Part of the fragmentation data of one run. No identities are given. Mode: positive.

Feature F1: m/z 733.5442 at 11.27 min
-----
[733.5409,100]
-----

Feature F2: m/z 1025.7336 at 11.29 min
-----
[1025.7277,100]
[1025.9076,5]
[1025.9950,4]
-----

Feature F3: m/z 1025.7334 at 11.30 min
-----
[1025.7290,100]
[1025.9080,6]
[1025.9969,4]
-----

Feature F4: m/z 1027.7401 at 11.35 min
-----
[1025.7280,100]
[1025.9103,4]
[1025.9954,4]
[1027.7335,65]
-----

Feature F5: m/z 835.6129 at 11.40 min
-----
[835.6094,100]
[835.7442,4]
[835.8068,3]
-----

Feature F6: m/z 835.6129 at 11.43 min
-----
[835.6091,100]
-----

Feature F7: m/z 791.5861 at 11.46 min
-----
[791.5829,100]
-----

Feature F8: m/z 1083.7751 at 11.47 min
-----
[1083.7686,100]
[1083.9689,3]
[1084.0563,3]
-----

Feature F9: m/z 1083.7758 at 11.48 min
-----
[1083.7693,100]
[1083.9642,6]
[1084.0574,4]
-----

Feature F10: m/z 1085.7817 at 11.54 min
-----
[1083.7697,100]
[1083.9703,4]
[1084.0576,4]
[1085.7754,67]
-----

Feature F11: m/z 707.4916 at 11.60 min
-----
[707.4894,100]
[707.5945,3]
[707.6440,4]
-----

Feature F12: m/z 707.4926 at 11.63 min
-----
[707.4886,100]
[707.5936,3]
[707.6428,3]
-----

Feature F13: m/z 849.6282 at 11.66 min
-----
[62.0080,1]
[90.8818,1]
[98.0777,1]
[100.0394,2]
[105.9556,1]
[152.0179,2]
[213.2473,1]
[284.1856,2]
[319.6807,1]
[378.7829,1]
[431.4365,2]
[463.8851,1]
[487.2305,2]
[491.4265,1]
[524.2083,1]
[531.3664,1]
[605.7778,2]
[647.8112,2]
[730.5858,1]
[849.6232,100]
-----

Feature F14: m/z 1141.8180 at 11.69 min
-----
[731.4781,1]
[1130.2507,1]
[1141.8114,100]
-----

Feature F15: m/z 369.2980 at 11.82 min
-----
[106.0857,1]
[227.1788,1]
[369.2966,100]
-----

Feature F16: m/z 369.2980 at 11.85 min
-----
[227.1784,1]
[324.3248,1]
[369.2964,100]
-----

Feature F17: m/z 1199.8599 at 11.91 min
-----
[55.9386,1]
[60.0057,1]
[63.0083,1]
[64.0443,1]
[72.0712,1]
[83.9302,1]
[88.0729,1]
[212.2009,1]
[236.8237,1]
[417.0646,1]
[430.3878,1]
[457.1951,1]
[524.5107,1]
[620.8400,1]
[815.6605,1]
[886.6514,1]
[924.0245,1]
[1119.2655,1]
[1126.3252,1]
[1188.8141,1]
[1199.8525,100]
-----

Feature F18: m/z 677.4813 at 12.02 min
-----
[677.4783,100]
-----

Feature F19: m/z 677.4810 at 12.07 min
-----
[677.4780,100]
[677.6212,3]
-----

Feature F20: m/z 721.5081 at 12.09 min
-----
[721.5042,100]
-----

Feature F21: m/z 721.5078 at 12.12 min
-----
[721.5040,100]
[721.6122,3]
[721.6628,3]
-----

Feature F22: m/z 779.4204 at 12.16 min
-----
[659.4669,2]
[660.4615,1]
[779.4183,100]
-----

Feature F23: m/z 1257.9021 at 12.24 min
-----
[64.0355,1]
[93.0354,1]
[95.0317,1]
[105.8972,1]
[111.8997,1]
[115.9136,1]
[136.1720,1]
[169.8984,1]
[179.8047,1]
[194.9626,1]
[224.8649,1]
[332.9176,1]
[354.0309,1]
[370.0179,1]
[423.8798,1]
[436.7947,1]
[564.4332,1]
[614.9561,1]
[654.1996,1]
[657.9033,1]
[674.1170,2]
[701.2014,1]
[840.7731,1]
[922.5610,1]
[940.4956,1]
[1257.8936,100]
-----

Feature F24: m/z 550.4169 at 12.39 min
-----
[75.0407,8]
[104.9401,7]
[106.1402,7]
[127.9884,7]
[195.2299,7]
[214.2285,7]
[241.1859,6]
[286.1229,7]
[320.2932,6]
[526.6302,6]
[550.4091,100]
-----

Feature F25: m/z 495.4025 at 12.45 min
-----
[89.0597,1]
[133.0863,1]
[327.2142,1]
[495.3998,100]
-----

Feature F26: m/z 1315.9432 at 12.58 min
-----
[62.0695,2]
[68.0886,2]
[317.7623,2]
[556.1749,2]
[570.1178,2]
[588.0891,2]
[633.0005,2]
[645.4758,2]
[758.3360,2]
[824.0890,2]
[932.4309,2]
[1133.7397,2]
[1139.2051,2]
[1315.9353,100]
-----

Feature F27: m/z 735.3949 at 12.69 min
-----
[74.8984,18]
[80.9244,18]
[81.9114,19]
[105.9313,20]
[114.0396,19]
[125.8784,19]
[181.1518,19]
[227.1993,43]
[236.1473,21]
[245.8327,19]
[255.2320,33]
[331.2221,45]
[333.2372,44]
[338.7790,18]
[340.7746,19]
[425.2621,51]
[425.4604,18]
[427.2771,32]
[615.4398,100]
[616.4373,50]
[656.4829,21]
[710.3617,20]
-----

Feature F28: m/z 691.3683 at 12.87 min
-----
[307.2612,9]
[309.2776,100]
[311.2937,17]
[338.3141,4]
[405.2709,11]
[419.2858,17]
[420.2907,4]
[571.4164,15]
[572.4170,6]
-----

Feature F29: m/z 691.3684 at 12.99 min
-----
[307.2605,2]
[309.2775,18]
[311.2936,4]
[405.2711,10]
[406.2750,2]
[419.2866,7]
[420.2898,2]
[571.4147,3]
[572.4120,1]
[691.3645,100]
-----

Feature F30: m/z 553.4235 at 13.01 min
-----
[295.2236,7]
[296.2267,1]
[297.1831,2]
[297.2391,21]
[298.2425,3]
[553.4219,100]
-----

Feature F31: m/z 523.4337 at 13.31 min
-----
[522.5950,12]
[523.4308,100]
[523.5886,7]
-----

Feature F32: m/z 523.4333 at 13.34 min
-----
[355.2431,1]
[523.4305,100]
-----

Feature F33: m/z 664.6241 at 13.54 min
-----
[309.2776,90]
[310.2809,14]
[311.2930,100]
[312.2964,15]
[664.6185,4]
-----

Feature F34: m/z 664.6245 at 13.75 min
-----
[309.2777,91]
[310.2807,11]
[311.2933,100]
[312.2967,12]
[664.6165,4]
-----

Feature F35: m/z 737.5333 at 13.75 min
-----
[61.0272,1]
[67.9269,1]
[84.9775,1]
[131.0888,1]
[142.0819,1]
[226.7370,1]
[268.3343,1]
[333.2360,4]
[340.3558,1]
[375.3391,1]
[427.2777,3]
[468.5183,1]
[525.1638,1]
[530.8317,1]
[547.4931,2]
[615.3400,1]
[725.2209,1]
[737.5255,100]
-----

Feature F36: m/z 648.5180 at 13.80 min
-----
[84.0801,2]
[309.2768,2]
[351.2491,11]
[352.2523,3]
[362.2650,53]
[363.2684,11]
[370.3300,3]
[376.2804,13]
[377.2838,3]
[648.5154,100]
-----

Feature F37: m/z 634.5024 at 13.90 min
-----
[374.2635,1]
[392.2753,40]
[393.2786,4]
[616.4872,4]
[634.4999,100]
-----

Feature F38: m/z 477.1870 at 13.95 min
-----
[395.1302,5]
[411.1273,13]
[413.1419,7]
[431.1530,40]
[436.1568,3]
[449.1638,100]
[454.1690,22]
[472.1797,17]
-----

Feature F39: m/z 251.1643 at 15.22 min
-----
[81.0692,21]
[89.0592,26]
[95.0849,23]
[109.1006,33]
[121.1005,21]
[123.1161,21]
[135.0799,28]
[135.1163,24]
[145.1006,24]
[149.0954,37]
[159.1166,30]
[163.0739,21]
[163.1113,30]
[173.1324,27]
[177.0546,20]
[177.0904,42]
[177.1267,47]
[187.1484,21]
[191.0698,42]
[191.1061,68]
[191.1424,51]
[195.1012,100]
[201.1265,22]
[205.0849,28]
[205.1215,59]
[205.1579,32]
[209.1165,41]
[209.1324,23]
[219.0629,23]
[219.0985,24]
[219.1373,66]
[223.1116,25]
[233.0799,27]
[233.1150,52]
[233.1524,74]
[233.1886,39]
-----

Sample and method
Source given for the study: environmental samples
Acquired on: LTQ Orbitrap Elite
Sample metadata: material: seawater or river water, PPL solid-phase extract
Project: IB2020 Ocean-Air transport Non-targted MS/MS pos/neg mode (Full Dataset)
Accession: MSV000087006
